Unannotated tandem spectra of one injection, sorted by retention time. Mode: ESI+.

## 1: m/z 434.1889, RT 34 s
	[434.1886,100]
	[272.1371,8]
	[201.0717,12]
	[173.0805,8]
	[172.0021,6]
	[169.0971,11]
	[166.0856,8]
	[159.0535,7]
	[153.0404,10]
	[127.0866,6]

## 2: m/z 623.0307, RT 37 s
	[623.0306,100]
	[558.0158,57]
	[540.0022,92]
	[477.9866,28]
	[475.9924,49]
	[455.9875,59]
	[413.9765,38]
	[331.9520,38]
	[329.9516,28]
	[254.9253,31]

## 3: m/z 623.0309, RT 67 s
	[623.0295,100]
	[541.0065,31]
	[540.0073,96]
	[477.9876,41]
	[475.9933,52]
	[455.9899,48]
	[413.9742,41]
	[393.9685,32]
	[331.9513,35]
	[289.9442,38]

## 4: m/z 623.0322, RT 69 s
	[623.0350,100]
	[558.0121,24]
	[540.0052,65]
	[477.9841,68]
	[415.9764,26]
	[393.9701,43]
	[373.9668,36]
	[331.9551,44]
	[309.9511,33]
	[292.9266,27]

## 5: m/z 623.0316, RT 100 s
	[623.0324,100]
	[558.0163,19]
	[540.0071,57]
	[477.9894,36]
	[475.9920,21]
	[455.9889,23]
	[415.9734,26]
	[393.9663,40]
	[351.9560,20]
	[331.9539,32]

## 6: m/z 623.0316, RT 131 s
	[623.0309,100]
	[558.0155,67]
	[540.0078,98]
	[477.9899,74]
	[475.9937,62]
	[455.9879,60]
	[411.9760,39]
	[393.9682,83]
	[351.9560,45]
	[331.9534,76]

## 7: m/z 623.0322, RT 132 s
	[623.0292,100]
	[558.0167,34]
	[540.0020,52]
	[477.9866,36]
	[475.9908,46]
	[455.9880,26]
	[413.9784,26]
	[393.9721,39]
	[351.9570,25]
	[291.9382,27]

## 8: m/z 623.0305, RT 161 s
	[623.0316,100]
	[558.0181,56]
	[540.0062,91]
	[477.9867,56]
	[475.9953,41]
	[455.9833,34]
	[415.9716,42]
	[413.9786,42]
	[351.9602,30]
	[289.9434,34]

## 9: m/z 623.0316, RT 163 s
	[623.0288,100]
	[558.0165,28]
	[540.0054,78]
	[477.9906,52]
	[415.9689,26]
	[413.9733,38]
	[393.9710,44]
	[331.9552,30]
	[290.9233,28]
	[287.9513,26]

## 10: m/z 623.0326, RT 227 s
	[623.0320,100]
	[621.3411,23]
	[540.0059,91]
	[477.9879,44]
	[475.9961,29]
	[455.9881,32]
	[413.9779,32]
	[393.9713,63]
	[331.9542,29]
	[311.9561,25]

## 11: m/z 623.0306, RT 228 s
	[623.0296,83]
	[558.0127,48]
	[540.0071,100]
	[477.9868,78]
	[475.9992,52]
	[457.9820,42]
	[393.9700,70]
	[351.9586,39]
	[311.0013,35]
	[229.1526,43]

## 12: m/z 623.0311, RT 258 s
	[623.0320,100]
	[621.3259,38]
	[589.2972,48]
	[540.0022,69]
	[477.9862,29]
	[466.2332,24]
	[464.2179,27]
	[374.1752,28]
	[373.1744,87]
	[299.1435,25]

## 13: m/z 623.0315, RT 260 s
	[623.0315,85]
	[558.0082,36]
	[541.0134,42]
	[540.0026,100]
	[477.9979,34]
	[475.9930,28]
	[393.9690,54]
	[373.9634,26]
	[373.1724,49]
	[331.9550,29]

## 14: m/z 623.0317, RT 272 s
	[623.0292,100]
	[558.0193,29]
	[540.0052,64]
	[477.9908,64]
	[455.9915,27]
	[415.9743,26]
	[413.9754,29]
	[307.1683,24]
	[287.9499,22]
	[164.0714,39]

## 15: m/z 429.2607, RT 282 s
	[429.2646,100]
	[427.2632,14]
	[213.1619,6]
	[147.1171,12]

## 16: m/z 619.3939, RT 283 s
	[619.3914,47]
	[558.0125,35]
	[540.0040,86]
	[477.9891,39]
	[475.9902,37]
	[455.9857,48]
	[413.9710,27]
	[393.9691,28]
	[388.2813,100]
	[289.9410,26]

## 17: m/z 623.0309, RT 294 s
	[623.0302,78]
	[558.0161,40]
	[541.0037,23]
	[540.0054,100]
	[477.9875,37]
	[455.9866,54]
	[413.9730,29]
	[393.9679,45]
	[351.9697,27]
	[245.9332,23]

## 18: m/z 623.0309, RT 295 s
	[623.0325,93]
	[558.0154,81]
	[541.0065,53]
	[540.0073,86]
	[477.9893,52]
	[455.9886,65]
	[432.3097,100]
	[414.3007,67]
	[393.9704,62]
	[331.9551,61]

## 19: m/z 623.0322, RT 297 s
	[623.0331,92]
	[558.0172,41]
	[540.0070,100]
	[477.9924,51]
	[455.9905,39]
	[415.9761,33]
	[411.9789,37]
	[393.9680,47]
	[351.9591,35]
	[331.9522,74]

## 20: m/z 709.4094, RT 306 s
	[709.4058,100]
	[707.4064,21]
	[706.4031,40]
	[705.4036,46]
	[466.2053,28]
	[321.1528,18]
	[311.1809,22]
	[240.1120,24]
	[214.1059,19]
	[146.0592,43]

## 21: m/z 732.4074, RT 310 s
	[732.4078,100]
	[551.3306,7]
	[466.2084,24]
	[406.1733,7]
	[321.1608,9]
	[279.1324,7]
	[223.1879,10]
	[222.1854,10]
	[214.1064,7]
	[146.0601,13]

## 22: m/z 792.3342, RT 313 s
	[792.3305,28]
	[659.2954,29]
	[614.2709,22]
	[494.1749,14]
	[493.1685,19]
	[316.1152,31]
	[315.1119,100]
	[287.1149,33]
	[185.0704,20]
	[120.0811,24]

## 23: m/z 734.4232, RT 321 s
	[734.4226,100]
	[466.2083,25]
	[449.1831,6]
	[421.1848,7]
	[321.1543,7]
	[279.1320,8]
	[252.1966,7]
	[224.2011,8]
	[146.0602,16]
	[112.0873,8]

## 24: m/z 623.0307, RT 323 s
	[623.0298,87]
	[621.4301,38]
	[540.0057,100]
	[477.9869,53]
	[475.9938,48]
	[415.9695,23]
	[393.9771,64]
	[351.9564,24]
	[269.9344,28]
	[248.9811,28]

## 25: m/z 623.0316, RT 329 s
	[623.0284,100]
	[558.0173,58]
	[540.0102,50]
	[477.9814,47]
	[475.9922,80]
	[455.9877,57]
	[393.9742,60]
	[331.9524,42]
	[287.9459,39]
	[147.0762,29]

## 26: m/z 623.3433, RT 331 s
	[623.3458,73]
	[558.0266,54]
	[540.0038,100]
	[477.9861,68]
	[475.9943,39]
	[458.1703,40]
	[393.9723,43]
	[294.0866,59]
	[146.0599,58]
	[136.0750,57]

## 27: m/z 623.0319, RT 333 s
	[623.0333,100]
	[558.0132,75]
	[540.0041,90]
	[477.9876,98]
	[475.9975,48]
	[455.9865,52]
	[415.9713,51]
	[393.9716,62]
	[331.9505,43]
	[274.9237,59]

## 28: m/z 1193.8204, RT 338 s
	[806.5515,1]
	[805.5488,6]
	[804.5462,24]
	[803.5427,35]
	[431.2769,4]
	[415.2730,4]
	[414.2694,27]
	[413.2669,100]

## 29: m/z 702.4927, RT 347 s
	[702.4918,8]
	[437.1901,3]
	[415.2158,4]
	[289.2942,13]
	[288.2903,100]
	[271.2823,8]
	[270.2786,37]
	[252.2682,9]
	[240.2703,7]
	[226.2514,4]

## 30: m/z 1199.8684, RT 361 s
	[809.5820,6]
	[808.5786,21]
	[807.5759,47]
	[434.2972,3]
	[433.2926,12]
	[417.2880,4]
	[416.2863,31]
	[415.2843,100]

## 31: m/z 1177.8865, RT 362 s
	[787.6000,6]
	[786.5966,22]
	[785.5931,47]
	[376.2917,2]
	[375.2891,8]
	[359.2875,2]
	[358.2826,25]
	[357.2803,100]
	[339.2679,6]
	[195.1378,2]

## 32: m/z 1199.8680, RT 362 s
	[810.5853,1]
	[809.5780,7]
	[808.5775,19]
	[807.5745,45]
	[434.2968,3]
	[433.2922,11]
	[417.2873,5]
	[416.2858,23]
	[415.2830,100]

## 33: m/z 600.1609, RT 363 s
	[600.1595,62]
	[412.1281,25]
	[411.1313,18]
	[410.1320,65]
	[338.2770,37]
	[337.2739,100]
	[294.0680,21]
	[279.0779,17]
	[278.0703,33]
	[266.0745,40]

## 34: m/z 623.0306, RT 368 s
	[623.0311,100]
	[558.0187,35]
	[540.0056,96]
	[477.9882,32]
	[475.9955,29]
	[455.9918,32]
	[413.9716,26]
	[393.9698,24]
	[351.9635,27]
	[125.9901,24]

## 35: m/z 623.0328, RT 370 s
	[623.0295,80]
	[558.0215,28]
	[540.0040,67]
	[475.9898,35]
	[455.9902,36]
	[393.9690,28]
	[351.9539,30]
	[331.9519,34]
	[322.2713,100]
	[287.9411,35]

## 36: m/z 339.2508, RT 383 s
	[339.2506,100]
	[296.2917,11]

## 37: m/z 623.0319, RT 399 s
	[623.0323,100]
	[558.0112,33]
	[540.0037,91]
	[477.9900,54]
	[475.9930,29]
	[455.9897,59]
	[393.9724,48]
	[331.9520,33]
	[289.9439,31]
	[248.9863,29]

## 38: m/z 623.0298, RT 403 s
	[623.0344,100]
	[621.2994,39]
	[558.0186,33]
	[540.0058,61]
	[477.9965,34]
	[455.9867,31]
	[413.9769,42]
	[393.9694,22]
	[331.9531,26]
	[289.9400,24]

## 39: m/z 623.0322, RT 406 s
	[623.0305,100]
	[621.2946,23]
	[558.0144,32]
	[540.0026,88]
	[477.9923,35]
	[475.9976,46]
	[393.9723,23]
	[373.9584,23]
	[331.9608,31]
	[289.9439,27]

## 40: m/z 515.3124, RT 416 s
	[515.3076,21]
	[478.3212,17]
	[460.2458,17]
	[459.2460,100]
	[415.2121,15]
	[313.2753,28]
	[184.0699,17]
	[146.9825,40]
	[104.1078,93]

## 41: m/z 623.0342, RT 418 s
	[623.0287,100]
	[602.1807,29]
	[558.0104,27]
	[540.0062,71]
	[475.9907,30]
	[455.9870,29]
	[415.9760,34]
	[413.9782,38]
	[393.9700,54]
	[371.9672,32]

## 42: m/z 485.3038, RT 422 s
	[482.3190,4]
	[449.2649,12]
	[393.2368,4]
	[314.2791,20]
	[313.2729,100]
	[247.0628,4]
	[239.2316,4]
	[173.0182,6]
	[155.0090,7]
	[98.9824,6]

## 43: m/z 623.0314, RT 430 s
	[623.0331,100]
	[558.0113,34]
	[540.0061,98]
	[475.9884,41]
	[455.9852,32]
	[415.9758,49]
	[413.9730,24]
	[393.9760,30]
	[290.9225,24]
	[289.9437,26]

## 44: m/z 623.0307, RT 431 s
	[623.0306,100]
	[558.0101,29]
	[540.0026,63]
	[477.9937,54]
	[475.9920,22]
	[393.9690,28]
	[354.9336,20]
	[289.9434,23]
	[242.2848,21]
	[104.1066,21]

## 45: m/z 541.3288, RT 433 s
	[539.3672,15]
	[539.3188,36]
	[504.3473,17]
	[485.2644,100]
	[339.2875,27]
	[334.9567,13]
	[242.2840,20]
	[184.0678,11]
	[146.9842,45]
	[104.1082,20]

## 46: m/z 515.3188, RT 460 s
	[515.3181,100]
	[229.0520,4]
	[155.0132,3]

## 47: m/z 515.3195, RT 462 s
	[515.3195,100]
	[513.3538,4]
	[251.0257,6]

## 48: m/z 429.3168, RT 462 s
	[429.3183,100]
	[427.2635,7]
	[426.2595,6]
	[415.3287,7]
	[289.2160,9]
	[271.2064,23]
	[253.1952,21]
	[177.1094,5]
	[133.0868,10]

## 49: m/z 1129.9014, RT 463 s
	[755.6100,7]
	[754.6080,30]
	[753.6064,44]
	[736.5963,6]
	[735.5925,10]
	[360.2990,36]
	[359.2971,100]
	[341.2846,19]
	[323.2738,7]
	[149.1326,5]

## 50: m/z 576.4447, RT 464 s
	[400.2921,15]
	[399.2878,54]
	[360.2990,36]
	[359.2953,100]
	[341.2828,25]
	[323.2757,17]
	[209.1503,11]
	[195.1386,12]
	[163.1472,13]
	[149.1314,17]

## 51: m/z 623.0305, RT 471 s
	[623.0302,100]
	[558.0182,62]
	[540.0186,35]
	[477.9872,54]
	[475.9905,53]
	[455.9817,74]
	[415.9738,31]
	[411.9763,37]
	[393.9688,35]
	[331.9495,29]

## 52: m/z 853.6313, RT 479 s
	[853.6192,5]
	[497.3506,4]
	[482.3672,9]
	[481.3622,35]
	[480.3529,29]
	[479.3482,100]
	[398.2775,11]
	[397.2737,23]
	[184.0724,4]

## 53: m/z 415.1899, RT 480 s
	[415.1887,100]
	[357.2769,28]
	[343.1520,26]
	[341.1519,37]
	[323.1409,25]
	[297.1476,30]
	[295.1485,77]
	[215.0692,14]
	[185.0368,17]
	[161.1317,25]

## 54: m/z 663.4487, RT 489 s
	[605.4229,24]
	[381.1973,28]
	[366.2959,34]
	[366.2026,26]
	[364.1878,31]
	[363.1868,59]
	[347.1717,38]
	[345.2372,26]
	[345.1761,100]
	[343.1587,37]

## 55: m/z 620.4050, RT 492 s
	[620.4017,100]
	[558.0204,50]
	[540.0051,81]
	[477.9867,60]
	[393.9682,44]
	[333.9444,52]
	[323.2583,59]
	[291.9405,49]
	[168.0364,81]
	[151.0126,46]

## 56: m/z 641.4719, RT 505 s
	[622.4756,8]
	[346.2707,5]
	[345.2331,9]
	[344.2272,22]
	[343.2223,100]
	[340.2139,5]
	[322.2461,5]
	[321.2406,7]
	[274.0680,15]
	[220.0345,8]

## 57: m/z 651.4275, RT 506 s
	[651.4277,74]
	[649.4301,11]
	[372.1917,36]
	[371.1877,100]
	[369.1887,12]
	[354.1816,6]
	[353.1750,21]
	[351.1648,7]
	[321.2352,6]
	[259.0647,6]

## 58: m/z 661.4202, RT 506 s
	[661.4189,41]
	[659.4210,67]
	[383.1776,38]
	[382.1785,15]
	[381.1778,70]
	[380.1832,20]
	[379.1815,100]
	[365.1675,15]
	[363.1696,18]
	[361.1722,21]

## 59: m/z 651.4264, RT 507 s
	[651.4279,53]
	[394.1961,9]
	[372.1921,29]
	[371.1877,100]
	[369.1861,12]
	[353.1758,13]
	[351.1584,9]
	[321.2434,8]
	[289.0932,9]
	[203.0170,7]

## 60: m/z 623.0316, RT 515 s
	[623.0372,98]
	[558.0215,73]
	[540.0064,100]
	[415.9756,46]
	[393.9738,40]
	[292.9184,35]
	[289.9442,68]
	[287.9448,43]
	[274.9366,36]
	[245.9355,36]

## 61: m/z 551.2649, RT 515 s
	[551.2642,100]
	[524.2688,11]
	[523.2670,22]
	[507.2418,6]
	[496.2778,7]
	[495.2733,6]
	[495.2209,6]
	[452.2492,6]
	[449.2315,7]
	[423.2529,10]

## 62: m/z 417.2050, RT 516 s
	[417.2071,100]
	[399.1950,20]
	[345.1672,11]
	[344.1743,18]
	[343.1673,46]
	[325.1562,19]
	[299.1615,28]
	[298.1673,21]
	[297.1638,89]
	[145.0076,10]

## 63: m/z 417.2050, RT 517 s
	[417.2068,100]
	[399.1971,19]
	[345.1685,15]
	[344.1736,9]
	[343.1683,36]
	[327.1568,9]
	[325.1581,12]
	[299.1621,27]
	[298.1669,15]
	[297.1637,88]

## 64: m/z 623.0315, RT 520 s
	[623.0334,100]
	[620.4438,24]
	[558.0160,37]
	[540.0043,80]
	[494.0038,24]
	[477.9821,32]
	[415.9693,30]
	[393.9701,37]
	[353.9518,26]
	[263.2346,28]

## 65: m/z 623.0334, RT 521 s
	[623.0323,100]
	[558.0081,34]
	[540.0090,57]
	[477.9981,36]
	[476.9871,29]
	[475.9918,59]
	[413.9800,34]
	[349.9652,31]
	[331.9508,44]
	[269.9953,31]

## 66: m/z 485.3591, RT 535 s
	[485.3605,100]
	[483.5316,4]
	[483.4070,14]
	[483.3700,8]
	[482.3875,8]
	[313.2718,7]
	[220.1502,4]

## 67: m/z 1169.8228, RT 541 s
	[586.4180,51]
	[585.4150,100]
	[442.3763,33]
	[441.3721,66]
	[424.3643,24]
	[423.3621,73]
	[405.3504,15]
	[217.1952,26]
	[203.1801,13]
	[145.0500,35]

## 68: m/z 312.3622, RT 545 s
	[312.3617,100]
	[297.2816,4]
	[257.2568,5]
	[239.2353,6]
	[121.0983,5]

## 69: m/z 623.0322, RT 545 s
	[623.0308,100]
	[558.0120,42]
	[541.0063,39]
	[540.0069,82]
	[477.9862,62]
	[475.9958,87]
	[413.9773,36]
	[393.9671,46]
	[351.9605,48]
	[204.9788,43]

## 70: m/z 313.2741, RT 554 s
	[313.3673,20]
	[313.2721,48]
	[312.3618,100]

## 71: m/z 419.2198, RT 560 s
	[419.2200,100]
	[347.1822,24]
	[346.1861,13]
	[345.1824,37]
	[327.1762,24]
	[301.1771,27]
	[300.1813,27]
	[299.1814,57]
	[163.0172,8]
	[149.0031,9]

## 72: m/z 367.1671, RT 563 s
	[367.1675,100]
	[365.1406,8]
	[351.1482,6]
	[349.1546,12]
	[321.1643,11]
	[215.0627,8]
	[213.0685,8]
	[199.0488,8]
	[199.0143,7]
	[119.0856,8]

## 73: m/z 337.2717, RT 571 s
	[337.2717,100]
	[335.1606,12]

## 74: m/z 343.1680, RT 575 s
	[343.1689,100]
	[327.1578,8]
	[325.1593,16]
	[299.1634,13]
	[297.1642,36]
	[227.0854,8]
	[187.0533,8]
	[177.0324,5]
	[173.0390,7]
	[163.0178,6]

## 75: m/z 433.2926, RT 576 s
	[433.2925,100]
	[335.1681,7]

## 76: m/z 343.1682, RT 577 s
	[343.1686,100]
	[327.1595,5]
	[325.1602,7]
	[299.1615,14]
	[297.1642,32]
	[227.0846,10]
	[187.0542,5]
	[177.0355,4]
	[173.0394,5]
	[159.0240,7]

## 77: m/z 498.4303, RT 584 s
	[498.4311,100]
	[496.5681,5]
	[496.4530,6]
	[495.5689,11]
	[222.1466,16]
	[210.1497,20]
	[196.1315,4]
	[176.1478,4]
	[164.1408,12]
	[155.0082,9]

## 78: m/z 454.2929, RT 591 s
	[454.2916,100]
	[187.1487,4]
	[152.0691,11]

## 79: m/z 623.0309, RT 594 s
	[623.0361,100]
	[621.3646,28]
	[558.0306,44]
	[540.0013,81]
	[477.9872,39]
	[393.9791,44]
	[351.9545,54]
	[339.2859,33]
	[289.9427,36]
	[204.9772,33]

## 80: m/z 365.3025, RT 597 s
	[365.3025,100]
	[363.2863,10]

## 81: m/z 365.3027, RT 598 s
	[365.3027,100]
	[363.2864,17]

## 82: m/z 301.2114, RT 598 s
	[301.2109,46]
	[276.2593,23]
	[275.2569,8]
	[259.2531,23]
	[258.2504,100]
	[257.2474,22]
	[257.1293,8]
	[241.2409,7]
	[240.2396,24]
	[239.2413,5]

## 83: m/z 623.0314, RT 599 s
	[623.0328,81]
	[621.2687,100]
	[561.2516,37]
	[558.0148,36]
	[540.0066,59]
	[477.9906,32]
	[475.9944,26]
	[457.9836,22]
	[455.9838,30]
	[393.9683,34]

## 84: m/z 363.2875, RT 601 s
	[363.2872,100]
	[361.1905,1]

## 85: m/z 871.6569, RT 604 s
	[871.6552,18]
	[489.3501,1]
	[488.3460,3]
	[467.3419,4]
	[466.3378,32]
	[465.3334,86]
	[449.3289,4]
	[448.3863,2]
	[448.3275,33]
	[447.3236,100]

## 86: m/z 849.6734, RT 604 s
	[426.3442,31]
	[425.3421,100]
	[408.3347,12]
	[407.3310,23]
	[215.1807,5]
	[205.1573,5]
	[201.1633,11]
	[187.1487,6]
	[177.1643,6]
	[175.1481,7]

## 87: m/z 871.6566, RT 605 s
	[871.6593,13]
	[467.3434,5]
	[466.3339,36]
	[465.3329,100]
	[448.3268,38]
	[447.3224,93]

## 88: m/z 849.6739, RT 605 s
	[495.3808,11]
	[427.3439,9]
	[426.3431,29]
	[425.3401,100]
	[407.3307,24]
	[213.0513,9]
	[201.1653,10]
	[187.1499,10]
	[177.1647,9]
	[175.1452,19]

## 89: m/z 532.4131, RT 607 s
	[532.4152,100]
	[508.2787,9]
	[507.2740,26]
	[461.2294,11]
	[447.2177,18]
	[435.2540,21]
	[434.2450,13]
	[264.2719,11]
	[256.1341,13]
	[244.1340,10]

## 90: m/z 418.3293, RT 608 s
	[418.3288,100]
	[166.0866,10]
	[123.0486,6]
	[120.0823,12]

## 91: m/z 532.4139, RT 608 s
	[532.4128,100]
	[529.4898,5]
	[507.2688,6]
	[473.3997,5]
	[264.2659,10]
	[256.1348,15]
	[245.1346,6]
	[244.1339,10]
	[210.1279,5]
	[198.1285,7]

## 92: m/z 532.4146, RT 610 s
	[532.4141,100]
	[267.9825,5]
	[264.2686,21]
	[256.1297,15]
	[244.1310,19]
	[198.1345,6]

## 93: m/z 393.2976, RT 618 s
	[393.2979,100]
	[149.0198,5]

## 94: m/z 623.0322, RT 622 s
	[623.0284,100]
	[540.0018,77]
	[478.9815,47]
	[477.9896,66]
	[457.9830,46]
	[415.9708,43]
	[393.9691,43]
	[339.2904,48]
	[331.9564,54]
	[289.9403,50]

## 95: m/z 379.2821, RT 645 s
	[379.2811,100]
	[319.2605,10]

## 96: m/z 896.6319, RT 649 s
	[896.6275,12]
	[574.5304,16]
	[573.5294,30]
	[572.5240,100]
	[555.5176,30]
	[554.5159,53]
	[536.5029,14]
	[300.2883,22]
	[282.2779,33]
	[264.2684,14]

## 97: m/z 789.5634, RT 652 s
	[789.5645,100]
	[769.5896,4]
	[433.2895,3]
	[415.2828,13]
	[398.2768,4]
	[397.2718,10]
	[359.2862,6]
	[358.2819,14]
	[357.2789,11]
	[184.0728,6]

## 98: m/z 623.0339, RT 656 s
	[623.0323,100]
	[540.0067,48]
	[477.9855,61]
	[475.9909,30]
	[455.9833,31]
	[413.9727,40]
	[393.9682,45]
	[291.9393,23]
	[289.9460,22]
	[247.9370,19]

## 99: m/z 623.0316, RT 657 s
	[623.0288,93]
	[558.0196,68]
	[540.0072,100]
	[477.9871,67]
	[475.9942,36]
	[455.9853,35]
	[415.9725,42]
	[413.9782,29]
	[393.9737,40]
	[287.9482,34]

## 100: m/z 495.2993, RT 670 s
	[495.2992,100]
	[270.3103,8]
	[242.2514,9]

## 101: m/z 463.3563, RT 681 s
	[445.3697,6]
	[168.1025,20]
	[152.0766,12]
	[151.0742,100]
	[126.0206,5]

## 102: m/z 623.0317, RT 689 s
	[623.0319,100]
	[558.0128,62]
	[541.0057,28]
	[540.0092,90]
	[477.9843,42]
	[475.9930,34]
	[413.9721,81]
	[393.9666,34]
	[351.9565,29]
	[339.2926,34]

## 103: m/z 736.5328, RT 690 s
	[736.5318,100]
	[184.0705,6]
	[175.1272,6]
	[117.0910,5]

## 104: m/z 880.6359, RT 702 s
	[558.5393,7]
	[557.5306,28]
	[556.5258,100]
	[540.5253,18]
	[539.5227,25]
	[538.5192,60]
	[302.2995,6]
	[284.2947,14]
	[272.2585,12]
	[266.2826,8]

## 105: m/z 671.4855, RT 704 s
	[671.4843,100]
	[669.6160,12]
	[669.4781,10]
	[377.2672,10]
	[375.2484,10]
	[373.2720,11]
	[357.2744,16]
	[355.2693,22]
	[321.2359,10]
	[135.1170,10]

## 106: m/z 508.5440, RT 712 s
	[508.5443,100]
	[256.2678,7]

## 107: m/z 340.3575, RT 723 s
	[340.3575,100]
	[338.3374,14]
	[338.1765,10]
	[102.0925,13]

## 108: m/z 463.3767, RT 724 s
	[242.2871,100]
	[177.0907,88]

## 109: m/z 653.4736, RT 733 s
	[653.4748,100]
	[651.4756,10]
	[650.5493,8]
	[650.4784,18]
	[649.5765,6]
	[563.4475,7]
	[422.2642,6]
	[357.2754,15]
	[355.2672,8]
	[319.2320,8]

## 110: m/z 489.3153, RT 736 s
	[489.3158,100]
	[461.3042,17]
	[460.3122,8]
	[459.3065,35]
	[313.2694,9]
	[267.1167,16]
	[266.1112,13]
	[200.0629,27]
	[199.0556,12]
	[186.0423,12]

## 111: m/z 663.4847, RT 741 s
	[663.4886,100]
	[645.4767,12]
	[608.3895,7]
	[576.4538,22]
	[551.3264,9]
	[495.2628,39]
	[439.2003,13]
	[422.2626,10]
	[421.2661,15]
	[403.2508,8]

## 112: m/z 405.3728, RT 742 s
	[405.3716,100]
	[111.0452,11]

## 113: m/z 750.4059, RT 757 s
	[712.3879,17]
	[711.3827,44]
	[710.3824,65]
	[709.5170,12]
	[709.4752,8]
	[709.3791,100]
	[693.3525,10]
	[682.4805,6]
	[579.5139,9]
	[165.0907,7]

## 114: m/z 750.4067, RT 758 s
	[750.4058,3]
	[747.6218,4]
	[712.3762,24]
	[711.3815,45]
	[710.3846,52]
	[709.3810,100]
	[694.3569,5]
	[654.3203,4]
	[578.5124,14]
	[175.1313,3]

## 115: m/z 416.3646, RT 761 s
	[416.3646,99]
	[205.1225,7]
	[191.1080,16]
	[176.0823,4]
	[164.0797,6]
	[163.0775,4]
	[152.0797,11]
	[151.0751,100]
	[150.0665,15]

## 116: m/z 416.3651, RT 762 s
	[416.3631,100]
	[205.1236,5]
	[191.1068,19]
	[177.0909,11]
	[164.0829,6]
	[152.0808,12]
	[151.0759,80]
	[150.0685,17]
	[123.0791,6]
	[122.0749,5]

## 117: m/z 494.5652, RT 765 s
	[494.5667,100]
	[257.2166,5]

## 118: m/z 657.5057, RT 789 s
	[657.5077,100]
	[593.5312,10]
	[592.5229,15]
	[588.5290,5]
	[377.2657,8]
	[357.2840,5]
	[337.2747,6]
	[322.2448,7]
	[321.2414,14]
	[282.2764,8]

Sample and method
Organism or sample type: Homo sapiens
Instrument: maXis
Study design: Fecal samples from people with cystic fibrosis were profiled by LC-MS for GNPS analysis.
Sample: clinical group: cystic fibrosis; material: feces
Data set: CF Fecal study
Repository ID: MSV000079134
